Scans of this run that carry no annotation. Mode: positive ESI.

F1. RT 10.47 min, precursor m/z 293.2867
97.063: 3.35
109.096: 3.49
111.082: 3.78
111.840: 4.06
153.124: 3.78
195.173: 9.33
221.113: 3.20
223.249: 4.27
291.151: 3.06
291.175: 4.77
291.267: 11.11
293.283: 100.00

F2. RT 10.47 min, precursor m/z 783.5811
171.004: 2.17
184.072: 17.47
185.078: 2.97
189.015: 4.13
279.157: 3.53
301.140: 9.32
302.143: 3.01
391.282: 75.10
392.285: 27.34
393.297: 24.16
394.300: 4.73
413.266: 100.00
414.269: 37.11
415.274: 6.43

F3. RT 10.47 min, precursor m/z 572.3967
175.112: 5.66
182.190: 6.16
202.123: 9.66
203.103: 3.68
220.132: 4.00
230.118: 5.11
248.128: 15.45
266.141: 7.40
317.165: 4.19
400.244: 12.19
401.245: 5.84
460.269: 5.98
512.368: 5.98
572.391: 100.00

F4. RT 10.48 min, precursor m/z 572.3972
202.122: 10.75
220.133: 5.52
230.116: 6.28
248.128: 10.14
266.138: 5.64
267.141: 2.89
288.119: 3.10
348.140: 5.00
400.246: 13.05
401.250: 3.98
460.267: 6.99
461.265: 5.74
512.370: 6.81
572.393: 100.00

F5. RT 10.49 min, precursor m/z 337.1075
191.174: 5.09
256.267: 5.66
321.277: 5.43
335.171: 4.74
335.249: 8.79
335.298: 5.43
337.104: 100.00

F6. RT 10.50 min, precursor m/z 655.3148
201.126: 30.20
228.140: 57.13
246.149: 70.80
256.132: 59.42
292.156: 100.00
310.166: 37.01
327.121: 32.79
374.152: 40.26
486.285: 36.04
538.381: 42.85
546.306: 44.48
598.411: 70.46
599.399: 33.11
655.308: 31.18

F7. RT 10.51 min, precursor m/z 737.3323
184.074: 32.20
289.187: 26.98
365.131: 10.27
408.154: 14.66
591.314: 36.45
592.320: 12.12
593.311: 18.36
627.294: 42.41
628.287: 18.49
629.288: 27.32
630.295: 13.43
734.579: 10.89
735.326: 75.73
737.325: 100.00

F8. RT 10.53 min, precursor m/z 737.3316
184.074: 74.32
253.071: 17.08
289.189: 23.79
397.141: 17.31
549.486: 24.27
591.321: 31.69
593.318: 17.08
627.293: 24.15
628.304: 20.97
629.291: 44.53
663.270: 15.66
734.564: 16.49
735.328: 74.80
737.329: 100.00

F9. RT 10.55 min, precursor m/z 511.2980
169.077: 5.50
417.745: 5.76
429.317: 3.63
486.246: 4.97
511.295: 100.00

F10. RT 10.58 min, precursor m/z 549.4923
265.095: 7.24
274.180: 7.86
321.122: 21.84
322.130: 7.48
377.184: 11.66
378.200: 12.27
489.310: 20.37
490.314: 9.69
511.291: 100.00
512.296: 27.49
546.486: 7.12
547.369: 8.10
547.473: 9.20
549.486: 59.28

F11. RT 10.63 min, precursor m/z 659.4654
223.144: 9.33
269.149: 12.27
323.304: 10.39
333.143: 10.39
334.130: 9.25
353.203: 10.47
357.248: 8.92
417.268: 11.13
418.294: 7.78
443.317: 9.41
487.314: 7.86
599.430: 9.58
657.445: 8.02
659.459: 100.00

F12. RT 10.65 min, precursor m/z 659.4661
223.147: 14.44
269.152: 18.81
333.146: 11.29
353.210: 17.11
381.280: 13.59
382.276: 8.62
418.294: 14.69
443.324: 17.96
578.462: 8.62
599.439: 18.20
656.313: 10.80
656.440: 11.16
657.301: 19.42
659.460: 100.00

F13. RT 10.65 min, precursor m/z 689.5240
267.153: 8.06
284.149: 5.78
299.255: 8.20
411.134: 5.65
549.479: 9.41
549.518: 7.79
550.531: 8.33
686.444: 19.49
686.509: 8.87
686.607: 5.24
687.466: 6.59
687.562: 7.39
689.516: 100.00

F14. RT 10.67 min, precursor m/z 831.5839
155.111: 5.71
184.076: 33.79
550.959: 5.80
552.270: 32.15
553.280: 64.70
553.353: 6.66
554.281: 29.88
828.512: 4.09
829.506: 9.23
831.578: 100.00

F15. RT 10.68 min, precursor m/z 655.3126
269.151: 15.00
275.097: 10.61
279.230: 24.32
325.119: 15.78
354.209: 15.53
363.095: 14.36
381.274: 14.23
487.310: 12.94
599.444: 28.32
617.327: 16.69
618.336: 15.27
619.334: 19.27
653.312: 100.00
655.309: 74.76

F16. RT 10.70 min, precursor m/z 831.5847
184.075: 24.91
322.158: 6.47
521.240: 4.98
551.255: 7.85
552.268: 31.81
553.282: 58.54
554.286: 21.00
555.275: 11.03
591.370: 6.15
646.567: 6.15
827.505: 4.98
828.555: 5.73
829.484: 8.06
831.576: 100.00

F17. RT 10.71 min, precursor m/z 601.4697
97.103: 4.79
167.111: 4.37
207.215: 4.04
254.140: 5.11
265.141: 4.79
341.278: 5.36
429.176: 5.28
464.161: 5.36
598.452: 5.86
598.486: 10.89
599.446: 7.26
599.619: 3.80
599.882: 4.95
601.466: 100.00

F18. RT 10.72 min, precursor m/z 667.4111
221.083: 4.36
289.189: 11.67
290.192: 5.29
359.026: 3.60
376.206: 4.85
401.172: 5.83
412.185: 8.56
414.180: 4.96
429.086: 9.76
595.348: 36.16
596.346: 7.58
597.351: 12.16
639.398: 3.82
667.406: 100.00

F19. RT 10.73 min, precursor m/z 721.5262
184.073: 20.46
220.229: 5.69
313.273: 12.28
549.488: 51.07
550.492: 25.88
551.497: 8.72
576.537: 6.14
577.514: 9.43
655.298: 7.29
685.428: 9.08
717.571: 6.41
718.560: 6.32
719.482: 7.74
721.521: 100.00

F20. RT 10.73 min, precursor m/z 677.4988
191.070: 4.83
219.071: 4.68
229.816: 4.60
237.077: 6.18
240.092: 4.60
251.084: 6.74
258.109: 5.63
279.083: 7.60
577.994: 5.07
619.413: 5.47
663.448: 4.75
674.462: 17.75
675.476: 9.75
677.494: 100.00

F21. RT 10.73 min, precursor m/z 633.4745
95.083: 7.83
109.099: 6.87
111.118: 16.75
143.145: 8.80
171.069: 6.14
200.107: 5.42
207.212: 14.22
208.217: 5.30
225.220: 18.19
239.240: 9.76
257.244: 6.87
603.285: 5.30
631.429: 9.03
633.469: 100.00

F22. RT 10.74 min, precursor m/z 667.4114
289.190: 16.11
290.193: 4.22
376.210: 5.11
401.173: 5.11
412.188: 11.13
414.188: 5.07
429.089: 10.41
559.371: 9.17
595.347: 38.45
596.352: 15.10
597.349: 16.11
598.350: 4.80
639.404: 4.99
667.406: 100.00

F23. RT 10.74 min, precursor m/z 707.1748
149.045: 3.11
184.074: 5.63
225.050: 2.50
236.147: 2.55
285.009: 2.89
356.072: 3.20
357.068: 2.84
372.099: 3.66
373.098: 6.74
446.121: 3.23
447.119: 3.42
563.534: 2.79
705.504: 2.74
707.169: 100.00

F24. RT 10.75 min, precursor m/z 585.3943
202.814: 6.66
213.076: 4.73
241.184: 5.17
279.225: 19.10
311.262: 4.56
329.149: 10.69
330.155: 4.21
335.266: 7.62
399.272: 5.87
417.286: 6.40
441.322: 5.44
571.472: 17.26
583.352: 5.08
585.389: 100.00

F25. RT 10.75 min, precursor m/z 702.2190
223.064: 45.04
266.996: 25.78
281.051: 21.74
285.008: 25.51
297.082: 23.58
299.061: 43.12
300.060: 18.26
355.073: 89.26
356.070: 21.47
371.102: 100.00
372.103: 33.40
373.098: 30.64
429.087: 38.82
445.117: 56.25

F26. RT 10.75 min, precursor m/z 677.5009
147.086: 5.26
193.090: 4.30
221.074: 4.53
279.098: 3.80
294.134: 5.03
315.881: 3.74
335.229: 5.36
361.239: 3.80
421.253: 4.19
563.340: 4.14
674.459: 13.09
675.461: 8.00
675.543: 4.19
677.496: 100.00

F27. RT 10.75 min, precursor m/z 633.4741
114.059: 5.02
130.157: 4.62
143.149: 4.70
151.148: 3.98
153.169: 4.06
155.143: 4.54
183.093: 4.54
207.211: 3.90
225.216: 5.82
401.290: 4.54
550.422: 4.54
630.487: 4.86
631.423: 5.90
633.470: 100.00

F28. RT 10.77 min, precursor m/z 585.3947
199.098: 3.44
199.143: 3.50
207.059: 4.10
211.067: 3.62
212.146: 3.38
213.076: 7.65
257.132: 2.97
279.234: 9.55
280.229: 3.98
287.150: 5.10
293.172: 3.27
329.149: 8.01
330.154: 4.57
585.389: 100.00

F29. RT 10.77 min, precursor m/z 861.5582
149.059: 24.60
415.176: 87.11
416.181: 33.30
471.235: 86.43
472.242: 34.77
527.298: 100.00
528.303: 25.54
637.304: 26.73
638.303: 25.88
693.360: 73.68
694.367: 36.21
731.417: 24.00
749.425: 52.93
750.433: 38.26

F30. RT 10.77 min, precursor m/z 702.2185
184.074: 50.76
225.043: 31.86
285.008: 44.65
289.190: 79.02
299.062: 64.09
355.072: 50.00
371.101: 66.79
410.174: 57.06
445.121: 45.97
593.332: 100.00
594.335: 39.10
595.329: 31.48
629.312: 85.29
631.309: 56.08

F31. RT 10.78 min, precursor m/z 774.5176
125.004: 10.69
184.073: 68.85
244.177: 10.94
306.171: 10.43
334.163: 25.56
335.182: 12.85
602.357: 12.85
662.391: 12.72
712.477: 11.07
714.482: 12.60
715.495: 17.81
772.491: 47.71
772.616: 14.50
774.512: 100.00

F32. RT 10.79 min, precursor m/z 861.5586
163.111: 21.63
415.176: 94.14
416.179: 26.32
471.238: 94.38
472.244: 34.86
527.300: 100.00
528.301: 33.06
637.297: 34.69
675.346: 26.64
693.364: 60.11
694.364: 38.09
731.411: 23.35
749.425: 63.57
750.431: 34.79

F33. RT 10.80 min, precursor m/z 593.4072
143.137: 10.30
177.052: 12.16
187.149: 14.45
195.066: 14.73
213.077: 21.46
249.110: 10.30
309.135: 12.30
313.273: 15.59
481.289: 10.44
589.449: 12.30
590.445: 69.53
591.383: 100.00
591.439: 28.91
593.399: 91.11

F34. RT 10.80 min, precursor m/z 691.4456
205.084: 19.59
223.093: 5.85
233.081: 10.36
251.090: 38.06
269.102: 6.71
325.165: 5.64
407.165: 4.99
519.289: 15.41
579.311: 7.73
631.417: 12.72
679.383: 8.53
688.477: 14.87
689.511: 11.81
691.441: 100.00

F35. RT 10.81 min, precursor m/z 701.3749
289.189: 23.99
290.192: 3.67
399.155: 7.41
401.152: 3.65
410.171: 14.75
412.169: 6.35
593.334: 36.74
594.336: 10.19
595.331: 10.60
629.311: 24.60
630.313: 9.06
631.308: 12.33
632.308: 6.43
701.369: 100.00

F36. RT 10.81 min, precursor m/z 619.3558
153.160: 2.02
255.102: 1.98
279.230: 12.00
291.086: 2.36
327.132: 9.32
328.139: 3.00
329.130: 4.15
363.118: 1.81
365.100: 2.04
567.337: 1.94
583.370: 4.25
584.364: 2.23
586.379: 2.21
619.351: 100.00

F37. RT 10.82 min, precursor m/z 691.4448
205.087: 10.52
233.082: 5.46
251.093: 27.49
252.095: 7.62
269.103: 5.59
308.152: 4.66
519.297: 6.36
571.397: 4.79
579.313: 5.39
631.414: 6.76
679.392: 4.59
688.474: 11.72
689.484: 9.12
691.439: 100.00

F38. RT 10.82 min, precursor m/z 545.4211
293.139: 4.62
403.270: 3.38
543.324: 4.13
543.393: 7.27
543.445: 5.45
545.418: 100.00

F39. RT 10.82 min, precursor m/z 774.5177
184.074: 31.05
185.073: 11.13
288.168: 10.50
334.165: 16.74
352.182: 8.17
589.554: 8.87
590.558: 10.89
602.369: 7.78
603.382: 9.11
654.467: 8.25
714.490: 16.11
772.495: 20.15
772.622: 9.73
774.510: 100.00

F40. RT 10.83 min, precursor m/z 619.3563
109.100: 2.10
111.117: 1.44
143.143: 2.35
225.220: 2.37
279.230: 20.19
280.235: 3.96
327.135: 11.69
328.134: 2.53
329.133: 3.49
363.112: 2.81
365.107: 1.95
583.377: 4.99
584.379: 1.89
619.351: 100.00

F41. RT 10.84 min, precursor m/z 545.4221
171.067: 4.85
293.135: 7.27
309.149: 3.76
420.286: 2.42
513.343: 2.67
541.627: 2.79
545.420: 100.00

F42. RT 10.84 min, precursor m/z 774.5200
173.081: 13.53
184.074: 31.40
259.090: 7.62
288.160: 12.33
295.125: 7.70
334.162: 22.42
381.334: 7.62
542.336: 9.27
602.372: 7.40
714.495: 21.37
715.500: 7.77
771.604: 8.52
772.497: 19.89
774.513: 100.00

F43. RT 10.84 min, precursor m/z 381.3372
108.082: 6.95
184.078: 13.20
223.123: 5.79
338.347: 6.25
379.217: 5.44
379.262: 10.77
381.335: 100.00

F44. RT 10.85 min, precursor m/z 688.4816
161.098: 17.81
187.073: 18.46
205.086: 37.11
223.094: 17.26
233.081: 36.65
251.093: 100.00
252.094: 28.37
269.103: 79.35
325.165: 18.18
519.296: 39.04
631.419: 42.70
685.441: 17.91
686.456: 31.96
688.474: 75.10

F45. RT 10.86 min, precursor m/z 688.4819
187.074: 12.83
189.092: 10.95
205.086: 17.27
233.082: 35.47
251.092: 100.00
269.103: 54.98
459.269: 12.15
519.292: 22.23
579.309: 13.84
628.453: 11.70
631.419: 25.20
632.422: 12.00
686.458: 16.03
688.474: 46.09

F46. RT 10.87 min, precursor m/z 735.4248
181.047: 13.65
184.073: 100.00
185.077: 13.88
253.068: 21.95
271.083: 16.25
425.090: 18.51
457.121: 27.39
495.328: 12.46
549.488: 12.57
703.402: 10.91
732.590: 27.76
733.499: 10.08
733.585: 23.73
735.424: 29.42

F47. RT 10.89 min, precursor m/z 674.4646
133.084: 21.89
207.136: 14.59
243.072: 17.93
287.140: 19.46
294.146: 13.98
421.253: 23.40
493.283: 14.28
551.357: 22.50
605.392: 40.72
606.411: 25.22
615.458: 13.07
671.458: 13.07
672.421: 12.46
674.459: 100.00

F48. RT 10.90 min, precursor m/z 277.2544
109.102: 7.50
136.089: 17.05
149.023: 11.88
149.094: 7.50
161.101: 8.27
166.158: 8.14
169.970: 10.85
254.065: 10.85
275.155: 6.59
275.207: 5.55
275.230: 9.56
275.256: 7.10
277.253: 100.00

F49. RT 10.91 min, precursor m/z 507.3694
289.803: 8.33
395.246: 5.33
467.792: 8.84
469.808: 6.50
483.836: 5.20
485.820: 14.82
492.270: 7.41
505.272: 5.07
505.346: 10.27
507.367: 100.00

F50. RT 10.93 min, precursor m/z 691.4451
205.085: 35.13
233.081: 34.11
244.135: 15.21
251.091: 94.43
252.095: 18.62
269.099: 15.62
308.149: 16.53
520.290: 11.88
576.354: 14.44
628.456: 15.06
631.418: 12.08
688.476: 95.36
689.479: 34.86
691.438: 100.00

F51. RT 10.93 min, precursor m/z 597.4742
151.076: 12.12
179.074: 16.37
205.163: 8.64
207.067: 13.27
225.075: 54.39
297.239: 22.68
298.241: 9.53
299.147: 23.33
376.172: 8.64
411.274: 34.40
467.337: 13.53
523.395: 8.89
595.239: 9.92
597.470: 100.00

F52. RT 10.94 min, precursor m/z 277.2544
107.898: 8.59
108.080: 8.17
109.068: 8.31
123.082: 8.17
136.085: 7.02
137.100: 6.73
149.022: 31.23
150.103: 6.59
163.119: 7.59
187.040: 8.17
236.052: 11.32
261.216: 8.74
275.238: 23.93
277.253: 100.00

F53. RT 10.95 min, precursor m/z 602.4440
161.059: 26.64
179.071: 32.64
189.057: 22.12
197.081: 10.62
207.066: 48.85
225.077: 100.00
321.130: 10.74
433.257: 42.90
490.311: 17.31
493.276: 19.08
545.381: 44.46
546.386: 9.60
600.419: 17.33
602.439: 56.88

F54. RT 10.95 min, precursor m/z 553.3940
199.174: 3.93
298.337: 4.13
483.353: 4.00
550.629: 7.60
551.334: 3.33
551.354: 6.53
551.369: 5.47
551.490: 4.33
551.628: 5.07
553.391: 100.00

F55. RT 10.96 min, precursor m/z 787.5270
184.074: 57.87
272.162: 14.34
282.152: 16.68
300.160: 21.25
318.172: 21.38
346.164: 47.71
347.167: 12.65
364.169: 20.47
614.365: 12.25
674.398: 12.91
726.491: 46.29
727.503: 13.17
728.515: 14.47
787.519: 100.00

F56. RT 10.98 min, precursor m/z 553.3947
311.300: 1.99
455.321: 2.50
493.259: 2.46
505.820: 2.63
529.987: 2.54
550.490: 2.84
550.627: 7.03
551.373: 7.58
551.629: 2.54
553.389: 100.00

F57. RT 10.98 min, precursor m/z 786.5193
184.074: 18.65
272.167: 6.36
282.151: 8.36
300.160: 8.83
318.170: 9.38
328.152: 6.69
346.167: 14.06
347.169: 5.71
364.176: 6.32
614.365: 5.93
666.463: 5.85
674.379: 6.07
726.491: 21.52
786.513: 100.00

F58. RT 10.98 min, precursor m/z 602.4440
161.060: 13.95
189.054: 8.33
197.081: 9.65
207.065: 29.93
225.076: 60.60
281.136: 8.96
433.257: 19.15
488.303: 9.45
490.308: 17.38
493.277: 10.68
545.382: 13.42
599.407: 7.98
600.423: 37.87
602.439: 100.00

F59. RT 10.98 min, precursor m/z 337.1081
168.886: 6.49
197.108: 5.80
224.136: 4.70
242.285: 6.49
293.171: 8.49
335.176: 10.49
335.224: 6.59
335.295: 4.10
337.106: 100.00

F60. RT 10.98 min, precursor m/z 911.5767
311.259: 4.94
312.264: 2.44
495.292: 4.11
561.259: 2.72
589.248: 2.53
600.409: 2.19
605.390: 3.43
631.248: 4.11
639.282: 2.75
657.346: 12.76
658.346: 6.76
659.353: 3.09
749.509: 2.75
911.574: 100.00

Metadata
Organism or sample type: Cyanobacteria
MS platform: maXis
Preparation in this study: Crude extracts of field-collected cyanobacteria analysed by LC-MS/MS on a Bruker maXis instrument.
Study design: A crude extract library of field-collected marine cyanobacteria from Panama and the Red Sea, profiled by LC-MS/MS for natural product discovery. Each run is a different field collection, with no designed comparison between groups.
Material: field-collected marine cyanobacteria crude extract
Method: maXis LC-MS/MS
Title: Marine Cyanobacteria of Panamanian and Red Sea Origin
